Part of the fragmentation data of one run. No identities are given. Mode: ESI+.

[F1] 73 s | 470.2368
mass <- c(86.059, 90.056, 112.049, 127.089, 129.106, 130.053, 136.065, 141.101, 147.075, 152.059, 155.081, 169.094, 189.090, 197.104, 226.157, 244.129, 299.163, 313.160, 313.664, 315.169, 339.163, 347.687, 367.170, 372.217, 397.200, 425.716, 427.238, 455.231)
int <- c(55, 65, 39, 41, 43, 37, 50, 100, 49, 71, 74, 59, 51, 77, 44, 74, 38, 43, 61, 76, 39, 48, 39, 42, 53, 43, 69, 67)

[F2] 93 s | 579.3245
mass <- c(86.061, 86.095, 101.074, 110.072, 132.083, 147.075, 185.106, 189.088, 211.143, 212.102, 217.120, 253.166, 263.177, 270.195, 286.152, 292.129, 310.135, 318.164, 336.162, 360.122, 396.208, 416.264, 432.189, 444.712, 449.205, 563.298, 576.351, 579.325)
int <- c(11, 6, 6, 8, 7, 5, 8, 6, 7, 8, 6, 28, 22, 13, 7, 14, 9, 6, 6, 6, 9, 27, 8, 7, 16, 7, 5, 100)

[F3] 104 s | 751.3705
mass <- c(127.085, 135.042, 155.081, 169.099, 187.079, 244.168, 245.111, 284.185, 286.134, 298.159, 301.188, 317.153, 352.167, 357.184, 380.153, 417.119, 451.194, 452.261, 453.660, 469.286, 477.690, 491.205, 508.177, 526.307, 602.034, 615.537, 749.652, 751.373)
int <- c(9, 10, 15, 11, 10, 38, 14, 9, 10, 9, 16, 10, 15, 13, 26, 10, 22, 9, 9, 30, 10, 9, 10, 19, 9, 9, 11, 100)

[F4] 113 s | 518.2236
mass <- c(86.097, 120.081, 128.088, 147.082, 157.066, 158.079, 189.090, 197.130, 212.140, 215.143, 218.116, 226.083, 229.121, 236.129, 237.137, 238.130, 244.091, 254.141, 259.095, 262.103, 263.110, 266.101, 312.103, 368.171, 370.186, 414.198, 500.216, 501.211)
int <- c(30, 9, 8, 10, 9, 15, 10, 23, 14, 15, 11, 11, 9, 100, 13, 13, 11, 19, 12, 11, 9, 8, 9, 9, 8, 8, 9, 8)

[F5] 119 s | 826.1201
mass <- c(188.071, 189.075, 205.100, 206.107, 280.120, 592.168, 622.030, 623.030, 624.010, 624.037)
int <- c(42, 6, 14, 2, 6, 3, 100, 16, 3, 3)

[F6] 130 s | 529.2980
mass <- c(86.098, 110.071, 127.086, 155.082, 167.079, 184.107, 185.131, 185.164, 189.088, 203.071, 211.116, 212.105, 213.103, 220.094, 228.143, 242.146, 244.134, 254.112, 268.129, 286.139, 299.136, 300.119, 317.147, 318.152, 339.205, 393.194, 443.899, 527.227)
int <- c(81, 16, 54, 75, 16, 50, 19, 17, 52, 19, 16, 89, 17, 36, 21, 17, 21, 16, 14, 38, 20, 39, 100, 35, 16, 16, 15, 19)

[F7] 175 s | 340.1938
mass <- c(86.098, 126.059, 129.101, 138.050, 153.093, 154.125, 165.096, 171.150, 182.085, 182.117, 188.065, 197.128, 199.146, 200.070, 209.131, 213.122, 227.096, 228.134, 231.126, 235.111, 237.121, 263.139, 295.797, 296.204, 298.154, 334.176, 335.183, 336.193)
int <- c(19, 17, 14, 20, 11, 14, 11, 75, 10, 16, 23, 24, 84, 10, 12, 14, 11, 12, 14, 26, 24, 80, 12, 11, 14, 100, 21, 24)

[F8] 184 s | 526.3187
mass <- c(86.097, 130.065, 159.093, 166.100, 169.135, 183.154, 185.165, 198.113, 213.129, 229.156, 231.171, 239.118, 251.150, 267.167, 293.160, 297.132, 298.215, 306.048, 310.187, 311.189, 324.228, 340.697, 354.690, 355.204, 364.197, 367.210, 393.185, 512.277)
int <- c(100, 12, 15, 12, 7, 14, 15, 8, 9, 15, 51, 14, 27, 8, 26, 9, 10, 8, 35, 8, 12, 25, 17, 14, 15, 9, 14, 22)

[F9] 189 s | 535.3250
mass <- c(86.098, 110.075, 116.069, 136.076, 155.091, 183.149, 185.167, 203.180, 213.126, 213.161, 217.136, 231.172, 245.120, 275.107, 293.156, 301.180, 310.148, 332.718, 336.141, 349.704, 350.206, 350.701, 363.700, 385.216, 418.246, 420.242, 420.750, 520.269)
int <- c(100, 11, 13, 40, 9, 40, 18, 10, 36, 14, 21, 33, 8, 10, 9, 36, 9, 8, 10, 25, 14, 10, 66, 11, 9, 11, 15, 9)

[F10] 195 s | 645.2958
mass <- c(86.096, 120.083, 127.090, 136.076, 159.095, 166.087, 169.134, 224.104, 229.123, 235.123, 260.165, 261.161, 279.143, 281.125, 300.162, 305.117, 313.151, 322.153, 326.182, 329.151, 348.155, 350.147, 387.112, 436.776, 466.184, 494.231, 585.318, 643.284)
int <- c(29, 57, 25, 100, 33, 17, 12, 17, 25, 18, 11, 17, 12, 13, 38, 11, 27, 19, 14, 46, 12, 18, 12, 11, 11, 11, 15, 12)

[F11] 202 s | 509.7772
mass <- c(86.099, 103.054, 120.080, 136.080, 149.060, 152.113, 166.089, 177.105, 191.093, 201.124, 203.070, 213.089, 228.111, 229.121, 230.124, 260.096, 268.098, 298.141, 298.171, 302.200, 312.220, 316.151, 318.900, 326.171, 409.169, 411.256, 429.232, 480.290)
int <- c(55, 11, 59, 13, 18, 14, 45, 10, 11, 28, 15, 100, 15, 13, 19, 14, 11, 33, 27, 14, 11, 25, 12, 42, 11, 17, 23, 13)

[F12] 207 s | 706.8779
mass <- c(86.097, 104.053, 136.075, 159.076, 171.150, 199.145, 200.150, 207.080, 208.080, 213.122, 213.160, 226.121, 227.104, 231.113, 298.212, 306.147, 326.172, 327.176, 342.183, 455.262, 456.268, 532.243, 584.312, 585.309, 586.301, 644.009, 661.279, 683.377)
int <- c(12, 82, 15, 13, 29, 100, 30, 98, 12, 35, 21, 8, 40, 10, 27, 18, 29, 8, 20, 13, 13, 22, 70, 33, 8, 13, 12, 11)

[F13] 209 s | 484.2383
mass <- c(104.054, 120.080, 126.070, 171.150, 199.145, 207.079, 361.172, 369.153, 373.044, 376.148, 376.652, 384.129, 396.155, 410.680, 412.677, 415.134, 415.677, 424.195, 424.681, 425.194, 429.147, 432.197, 446.754, 451.222, 460.218, 460.714, 474.219, 474.718)
int <- c(38, 27, 15, 100, 65, 21, 22, 15, 14, 14, 18, 17, 14, 19, 14, 15, 21, 15, 28, 29, 20, 18, 15, 22, 31, 26, 57, 32)

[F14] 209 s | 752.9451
mass <- c(86.097, 120.080, 136.078, 173.100, 187.151, 195.125, 263.138, 264.142, 360.194, 361.195, 382.169, 425.232, 459.266, 493.214, 496.153, 525.248, 537.297, 569.191, 573.345, 584.231, 603.307, 638.364, 640.357, 650.381, 709.930, 738.638, 751.366, 751.436)
int <- c(9, 6, 3, 3, 4, 3, 20, 3, 100, 18, 4, 3, 7, 4, 4, 3, 4, 4, 4, 3, 3, 4, 4, 4, 3, 3, 6, 13)

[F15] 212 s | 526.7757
mass <- c(120.081, 121.086, 166.088, 167.090, 169.098, 199.108, 217.132, 218.138, 219.150, 220.161, 227.104, 245.132, 247.143, 265.157, 280.166, 286.888, 298.174, 316.170, 318.186, 326.173, 344.201, 374.180, 415.235, 420.233, 471.224, 472.227, 473.226, 514.269)
int <- c(100, 9, 59, 13, 15, 25, 38, 9, 47, 8, 45, 23, 38, 10, 7, 9, 14, 13, 13, 32, 9, 9, 15, 15, 25, 8, 9, 7)

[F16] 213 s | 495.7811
mass <- c(81.071, 96.039, 138.072, 157.017, 160.928, 161.061, 164.022, 170.071, 190.133, 191.100, 199.071, 229.157, 234.120, 261.136, 274.126, 312.664, 351.982, 356.656, 366.040, 376.195, 383.194, 396.971, 401.674, 411.191, 412.191, 439.183, 440.180, 493.289)
int <- c(11, 13, 15, 12, 13, 14, 11, 13, 12, 12, 13, 100, 19, 18, 48, 15, 12, 14, 14, 43, 11, 11, 14, 16, 25, 43, 46, 15)

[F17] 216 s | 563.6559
mass <- c(86.099, 110.073, 138.066, 142.123, 166.069, 183.150, 187.147, 197.132, 207.160, 215.146, 221.096, 229.155, 251.154, 310.214, 313.152, 330.147, 344.140, 348.189, 366.182, 367.179, 373.153, 412.885, 429.234, 432.175, 462.266, 480.331, 504.249, 521.286)
int <- c(59, 22, 8, 21, 7, 18, 34, 16, 12, 14, 6, 100, 17, 11, 10, 9, 9, 8, 13, 8, 7, 7, 8, 7, 7, 8, 12, 7)

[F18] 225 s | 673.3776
mass <- c(112.053, 116.076, 185.095, 187.023, 201.068, 202.110, 226.113, 230.114, 240.131, 246.116, 253.162, 288.928, 310.111, 314.131, 325.222, 331.168, 342.108, 342.919, 350.113, 376.906, 382.257, 388.137, 495.883, 497.236, 530.274, 555.053, 558.362, 575.715)
int <- c(12, 11, 10, 11, 15, 13, 10, 100, 11, 10, 11, 11, 16, 16, 11, 15, 11, 13, 17, 10, 13, 11, 11, 10, 16, 13, 10, 19)

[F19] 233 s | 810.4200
mass <- c(86.097, 166.084, 183.144, 187.110, 213.125, 217.130, 226.121, 265.156, 272.131, 286.142, 355.165, 401.269, 437.202, 467.199, 486.271, 499.330, 535.779, 550.286, 579.222, 587.060, 594.799, 596.611, 597.198, 657.403, 718.869, 728.894, 771.397, 772.409)
int <- c(36, 15, 12, 19, 20, 12, 15, 42, 37, 100, 22, 12, 15, 14, 11, 17, 13, 18, 12, 11, 11, 13, 12, 12, 15, 13, 23, 12)

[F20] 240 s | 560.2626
mass <- c(105.072, 107.063, 188.921, 215.145, 258.951, 286.104, 288.919, 293.224, 311.140, 317.032, 337.249, 362.169, 389.669, 403.265, 403.706, 431.279, 473.511, 509.234, 514.174, 525.048, 531.260, 540.209, 542.245, 550.248, 554.237, 557.228, 558.236, 560.264)
int <- c(1, 1, 1, 1, 1, 1, 1, 1, 1, 1, 1, 1, 1, 1, 1, 2, 1, 1, 1, 1, 1, 1, 1, 1, 3, 1, 4, 100)

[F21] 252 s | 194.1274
mass <- c(80.996, 84.960, 97.065, 98.061, 105.033, 107.050, 107.962, 108.052, 109.066, 109.930, 121.089, 122.018, 122.977, 122.995, 124.116, 135.045, 136.933, 137.050, 152.902, 152.955, 154.078, 165.128, 170.911, 178.919, 180.906)
int <- c(4, 4, 3, 5, 3, 61, 4, 6, 5, 4, 3, 4, 3, 2, 4, 100, 3, 13, 4, 7, 3, 3, 3, 4, 4)

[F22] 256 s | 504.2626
mass <- c(104.064, 120.084, 164.922, 227.142, 239.058, 256.055, 324.206, 350.863, 350.918, 352.339, 355.005, 366.666, 367.097, 383.930, 386.898, 394.210, 415.218, 424.264, 443.280, 460.261, 468.244, 470.269, 480.269, 484.311, 486.257, 487.256, 500.787, 504.262)
int <- c(4, 4, 4, 3, 4, 4, 4, 4, 7, 4, 3, 4, 4, 4, 4, 5, 3, 4, 5, 7, 8, 6, 3, 4, 12, 3, 3, 100)

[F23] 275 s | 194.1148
mass <- c(95.050, 98.064, 105.076, 107.048, 108.053, 113.968, 117.969, 118.931, 120.080, 128.953, 132.002, 135.044, 135.097, 136.044, 142.938, 152.932, 152.968, 157.020, 158.149, 167.055, 170.919, 188.935, 192.111)
int <- c(7, 8, 7, 25, 5, 5, 5, 7, 6, 4, 5, 100, 7, 6, 5, 5, 6, 5, 4, 5, 12, 5, 5)

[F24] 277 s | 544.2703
mass <- c(80.053, 82.946, 86.096, 136.071, 137.060, 146.037, 218.896, 221.124, 252.939, 272.121, 278.803, 299.126, 306.073, 349.112, 369.253, 388.883, 396.261, 408.923, 410.996, 440.800, 441.812, 452.947, 469.814, 510.172, 522.195, 524.242, 542.001, 544.271)
int <- c(9, 9, 10, 10, 8, 8, 8, 8, 9, 9, 8, 8, 8, 9, 10, 9, 8, 9, 8, 12, 11, 9, 8, 8, 8, 10, 9, 100)

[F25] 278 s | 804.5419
mass <- c(128.955, 130.085, 135.004, 141.016, 163.042, 168.941, 190.092, 226.125, 226.950, 227.162, 251.092, 286.178, 288.124, 329.143, 428.200, 446.864, 452.798, 463.234, 468.828, 512.188, 525.272, 526.673, 543.062, 549.319, 719.090, 763.527, 802.552, 804.538)
int <- c(6, 6, 6, 7, 7, 8, 5, 7, 11, 7, 7, 8, 6, 6, 6, 7, 8, 6, 7, 7, 7, 8, 6, 7, 6, 6, 8, 100)

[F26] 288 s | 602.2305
mass <- c(138.092, 152.948, 177.163, 222.940, 222.991, 237.141, 257.983, 266.989, 305.112, 360.192, 382.915, 408.775, 414.076, 434.694, 437.893, 478.148, 522.198, 522.909, 539.257, 542.201, 544.270, 545.270, 545.690, 546.259, 548.672, 560.227, 578.245, 600.204)
int <- c(9, 9, 9, 10, 11, 10, 13, 15, 11, 12, 9, 10, 13, 12, 9, 11, 10, 9, 13, 10, 100, 39, 10, 16, 9, 14, 11, 9)

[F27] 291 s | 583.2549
mass <- c(184.112, 214.107, 227.116, 253.135, 270.133, 271.114, 296.147, 297.126, 298.129, 301.816, 309.086, 330.161, 331.171, 356.280, 390.184, 393.975, 409.939, 419.973, 431.267, 465.241, 466.227, 466.269, 488.230, 522.247, 524.222, 555.251, 566.239, 583.253)
int <- c(6, 5, 5, 5, 4, 4, 6, 100, 15, 5, 6, 6, 4, 5, 5, 4, 5, 5, 5, 12, 7, 4, 6, 4, 5, 10, 6, 77)

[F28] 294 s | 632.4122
mass <- c(213.165, 337.254, 355.264, 356.268, 357.270, 373.275, 374.278, 410.260, 431.278, 432.280, 447.243, 448.244, 465.253, 466.255, 483.262)
int <- c(3, 5, 100, 25, 3, 22, 5, 3, 10, 2, 17, 4, 31, 6, 6)

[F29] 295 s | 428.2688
mass <- c(147.118, 161.133, 227.143, 227.180, 245.155, 247.167, 254.206, 319.243, 337.249, 355.264, 356.267, 357.270, 373.276, 411.223)
int <- c(5, 3, 3, 2, 7, 2, 2, 2, 4, 100, 25, 5, 5, 7)

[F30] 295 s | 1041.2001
mass <- c(355.263, 356.265, 373.274, 374.279, 391.286, 428.767, 437.274, 606.393, 614.401, 614.895, 623.405, 623.909, 624.429, 624.915, 632.412, 632.914, 633.414, 633.909, 799.577, 817.581, 818.579, 836.546, 837.066, 837.507, 855.528, 856.538, 857.537, 858.584)
int <- c(44, 31, 84, 29, 9, 4, 6, 4, 5, 7, 20, 17, 5, 5, 100, 72, 37, 8, 9, 17, 9, 8, 5, 7, 76, 44, 9, 6)

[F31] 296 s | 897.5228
mass <- c(355.262, 431.272, 432.284, 433.279, 439.301, 453.259, 488.035, 488.258, 489.238, 490.240, 490.945, 491.236, 492.232, 492.796, 545.231, 697.402, 757.864, 855.534, 861.542, 862.565, 868.035)
int <- c(8, 12, 3, 2, 2, 13, 2, 2, 100, 25, 2, 37, 10, 2, 2, 2, 2, 3, 4, 4, 2)

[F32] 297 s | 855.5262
mass <- c(130.051, 226.953, 279.173, 355.264, 414.301, 415.334, 431.278, 432.272, 432.304, 434.281, 447.245, 448.254, 453.263, 465.254, 466.253, 467.268, 483.265, 484.281, 528.461, 536.203, 603.127, 632.921, 651.389, 651.697, 651.884, 692.083, 845.476, 855.532)
int <- c(6, 5, 4, 11, 13, 5, 7, 8, 12, 6, 67, 15, 32, 73, 21, 12, 37, 11, 6, 5, 6, 5, 8, 6, 9, 4, 4, 100)

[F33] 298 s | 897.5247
mass <- c(80.949, 355.257, 425.125, 431.277, 432.293, 453.261, 454.205, 454.257, 460.007, 465.260, 475.240, 489.237, 489.301, 490.240, 491.233, 492.238, 598.352, 630.256, 651.391, 652.392, 652.883, 660.364, 665.365, 840.558, 855.521, 861.546, 862.553, 883.025)
int <- c(8, 5, 3, 25, 5, 18, 4, 2, 3, 3, 2, 100, 3, 20, 30, 10, 3, 3, 2, 2, 2, 3, 2, 3, 7, 5, 4, 4)

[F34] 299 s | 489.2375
mass <- c(80.950, 99.045, 127.089, 140.068, 151.111, 213.166, 269.118, 338.791, 411.213, 420.234, 429.226, 431.279, 432.290, 433.234, 434.247, 438.017, 438.225, 438.730, 443.020, 447.243, 448.238, 453.253, 454.258, 458.741, 465.253, 466.257, 469.241, 483.269)
int <- c(44, 10, 11, 11, 10, 11, 9, 11, 9, 11, 14, 43, 11, 18, 12, 9, 9, 15, 10, 50, 12, 100, 46, 11, 83, 28, 16, 15)

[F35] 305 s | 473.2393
mass <- c(80.948, 95.088, 109.104, 167.918, 170.898, 186.911, 198.090, 214.876, 225.999, 231.124, 236.993, 292.135, 292.859, 348.831, 397.274, 398.272, 399.942, 429.274, 431.248, 431.289, 432.276, 436.249, 449.213, 449.261, 450.256, 454.294, 457.203, 457.262)
int <- c(19, 15, 18, 19, 12, 15, 15, 12, 17, 16, 16, 13, 14, 15, 28, 16, 13, 17, 100, 30, 25, 17, 15, 64, 13, 15, 12, 15)

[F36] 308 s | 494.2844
mass <- c(104.106, 116.066, 120.081, 180.892, 184.071, 194.938, 220.931, 251.044, 256.914, 264.911, 264.994, 266.955, 267.123, 273.135, 295.088, 334.928, 356.156, 365.789, 413.285, 431.260, 441.255, 447.240, 448.250, 457.288, 460.955, 474.287, 491.814, 494.288)
int <- c(11, 14, 11, 7, 13, 12, 12, 16, 14, 13, 9, 9, 13, 9, 7, 9, 8, 6, 10, 14, 13, 11, 18, 9, 8, 12, 13, 100)

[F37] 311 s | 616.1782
mass <- c(81.073, 166.923, 207.011, 258.107, 262.920, 329.135, 329.961, 331.958, 350.126, 368.958, 375.016, 418.260, 419.838, 427.360, 430.784, 448.780, 455.987, 480.957, 486.717, 522.234, 540.009, 543.140, 557.157, 557.183, 558.019, 558.173, 614.007, 616.170)
int <- c(11, 13, 9, 9, 10, 9, 8, 8, 15, 11, 10, 10, 10, 12, 12, 8, 17, 11, 8, 8, 22, 8, 11, 10, 9, 20, 11, 100)

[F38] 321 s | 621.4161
mass <- c(125.991, 186.964, 289.948, 291.937, 292.923, 309.949, 311.950, 329.953, 331.950, 333.955, 352.945, 353.951, 373.964, 391.974, 393.969, 413.975, 415.975, 455.992, 457.984, 475.988, 477.988, 478.994, 519.999, 540.005, 541.006, 558.017, 559.028, 621.416)
int <- c(6, 5, 10, 5, 5, 10, 7, 6, 11, 11, 5, 5, 6, 10, 24, 20, 10, 17, 8, 18, 39, 11, 6, 100, 7, 41, 6, 11)

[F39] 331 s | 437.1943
mass <- c(98.062, 105.071, 142.918, 184.077, 186.916, 190.922, 223.980, 232.938, 235.772, 244.872, 252.890, 292.896, 293.018, 293.969, 294.687, 299.890, 300.187, 304.123, 306.738, 306.948, 313.208, 316.156, 330.807, 340.848, 353.003, 382.015, 435.511, 437.196)
int <- c(1, 2, 2, 2, 2, 2, 3, 2, 2, 2, 2, 2, 2, 3, 3, 3, 1, 2, 2, 2, 2, 2, 1, 2, 1, 2, 2, 100)

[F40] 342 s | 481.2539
mass <- c(112.955, 115.959, 136.921, 161.136, 162.947, 184.988, 192.945, 224.935, 245.103, 255.218, 267.057, 277.937, 280.144, 307.902, 314.904, 330.004, 332.142, 363.931, 366.985, 388.795, 389.191, 418.235, 435.247, 436.244, 444.179, 463.201)
int <- c(11, 11, 10, 7, 13, 11, 9, 9, 5, 7, 9, 7, 6, 8, 7, 13, 11, 8, 11, 17, 7, 5, 100, 14, 7, 7)

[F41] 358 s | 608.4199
mass <- c(181.126, 195.139, 215.181, 229.197, 243.211, 275.202, 321.263, 339.269, 357.279, 358.284, 359.288, 375.289, 394.265, 403.269, 412.271, 431.247, 432.251, 449.257, 450.261, 467.267, 468.271, 608.428)
int <- c(2, 4, 3, 2, 2, 2, 2, 6, 100, 27, 6, 3, 3, 3, 2, 15, 4, 21, 6, 14, 3, 2)

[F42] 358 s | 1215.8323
mass <- c(431.259, 432.262, 437.264, 449.262, 823.539, 824.540, 825.545, 826.548, 827.546, 829.557, 830.559)
int <- c(6, 2, 19, 2, 100, 50, 11, 3, 2, 27, 6)

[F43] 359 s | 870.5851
mass <- c(80.948, 82.945, 163.106, 198.053, 306.283, 331.239, 337.276, 337.328, 338.271, 339.289, 357.295, 418.226, 429.201, 437.258, 460.280, 461.289, 473.250, 474.247, 475.178, 475.234, 476.244, 478.292, 479.307, 483.203, 493.339, 523.147, 626.377, 670.872)
int <- c(8, 16, 5, 12, 8, 4, 100, 4, 15, 6, 8, 4, 7, 6, 22, 7, 5, 10, 4, 37, 15, 44, 6, 5, 4, 4, 4, 4)

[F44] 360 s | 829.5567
mass <- c(357.278, 415.282, 416.285, 431.208, 433.246, 435.242, 437.191, 437.264, 438.199, 438.268, 439.277, 455.267, 592.362, 636.380, 825.532, 829.556)
int <- c(3, 7, 3, 2, 3, 4, 30, 100, 12, 19, 7, 5, 3, 3, 3, 6)

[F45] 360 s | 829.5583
mass <- c(358.284, 415.284, 416.279, 433.293, 437.193, 437.266, 437.337, 438.199, 438.270, 439.220, 439.275, 573.250, 598.864, 627.912, 747.014, 753.786, 821.877, 825.558, 826.562, 829.553)
int <- c(4, 18, 4, 3, 22, 100, 3, 5, 32, 3, 2, 3, 2, 3, 2, 2, 2, 2, 3, 6)

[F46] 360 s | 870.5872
mass <- c(80.949, 82.945, 264.254, 337.275, 338.277, 357.278, 369.105, 429.217, 437.262, 438.237, 460.284, 461.231, 473.239, 474.244, 475.242, 475.789, 476.241, 476.285, 477.235, 478.293, 479.293, 483.186, 489.755, 522.229, 665.319, 669.871, 676.877, 809.565)
int <- c(20, 43, 10, 100, 21, 17, 12, 23, 32, 13, 14, 12, 55, 26, 78, 36, 33, 22, 14, 46, 22, 10, 10, 12, 14, 12, 11, 13)

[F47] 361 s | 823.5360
mass <- c(90.981, 136.072, 158.964, 169.062, 363.311, 410.191, 415.282, 416.286, 431.247, 432.243, 437.266, 449.253, 450.254, 451.261, 452.252, 455.209, 467.277, 468.277, 480.257, 600.401, 602.682, 604.234, 627.893, 654.217, 659.481, 666.330, 821.534, 823.539)
int <- c(8, 6, 6, 6, 5, 6, 28, 9, 24, 6, 35, 30, 19, 9, 6, 7, 11, 6, 6, 11, 5, 7, 14, 6, 6, 5, 7, 100)

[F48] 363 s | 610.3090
mass <- c(83.058, 93.069, 104.108, 107.967, 133.032, 146.981, 147.990, 232.907, 256.931, 292.164, 293.964, 323.149, 337.272, 357.279, 431.247, 437.270, 461.205, 475.279, 483.251, 484.246, 527.211, 541.467, 542.321, 543.246, 543.331, 553.031, 605.213, 607.268)
int <- c(5, 5, 19, 5, 6, 14, 5, 7, 5, 5, 5, 5, 8, 5, 8, 7, 18, 7, 100, 26, 6, 6, 27, 6, 11, 5, 6, 5)

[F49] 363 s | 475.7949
mass <- c(80.948, 104.110, 184.074, 210.973, 222.019, 280.153, 283.124, 289.004, 289.160, 290.130, 305.130, 337.210, 338.205, 341.113, 354.028, 363.171, 405.815, 413.232, 415.275, 419.083, 431.247, 433.291, 435.051, 437.268, 449.255, 451.263, 451.297, 473.200)
int <- c(76, 74, 30, 17, 17, 55, 17, 14, 34, 24, 18, 47, 17, 14, 18, 39, 16, 23, 67, 18, 57, 16, 15, 100, 62, 14, 19, 22)

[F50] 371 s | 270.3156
mass <- c(85.103, 95.086, 102.122, 136.063, 136.961, 152.956, 156.004, 163.097, 173.091, 178.060, 178.948, 184.208, 186.224, 193.020, 199.153, 227.132, 251.176, 270.314)
int <- c(5, 4, 6, 6, 8, 6, 5, 8, 9, 10, 5, 11, 23, 7, 9, 6, 4, 100)

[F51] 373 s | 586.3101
mass <- c(104.107, 105.112, 117.962, 146.984, 167.072, 187.105, 204.012, 240.102, 241.988, 265.103, 279.933, 294.983, 313.273, 316.857, 337.987, 395.963, 407.954, 415.218, 438.212, 459.249, 460.253, 461.079, 493.176, 518.321, 519.334, 520.326, 549.266, 558.037)
int <- c(39, 4, 5, 14, 4, 4, 5, 7, 3, 5, 3, 7, 6, 4, 4, 5, 3, 4, 5, 100, 14, 4, 5, 25, 10, 4, 4, 6)

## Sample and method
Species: Enterococcus faecalis
Instrument: maXis
Sample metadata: strain: Enterococcus faecalis ERV103; extract: methanol; medium: fecal culture medium with bile salts; material: bacterial culture; time: 72 h anaerobic incubation; method: polar C18 reverse phase, positive ESI, maXis Q-ToF
Dataset: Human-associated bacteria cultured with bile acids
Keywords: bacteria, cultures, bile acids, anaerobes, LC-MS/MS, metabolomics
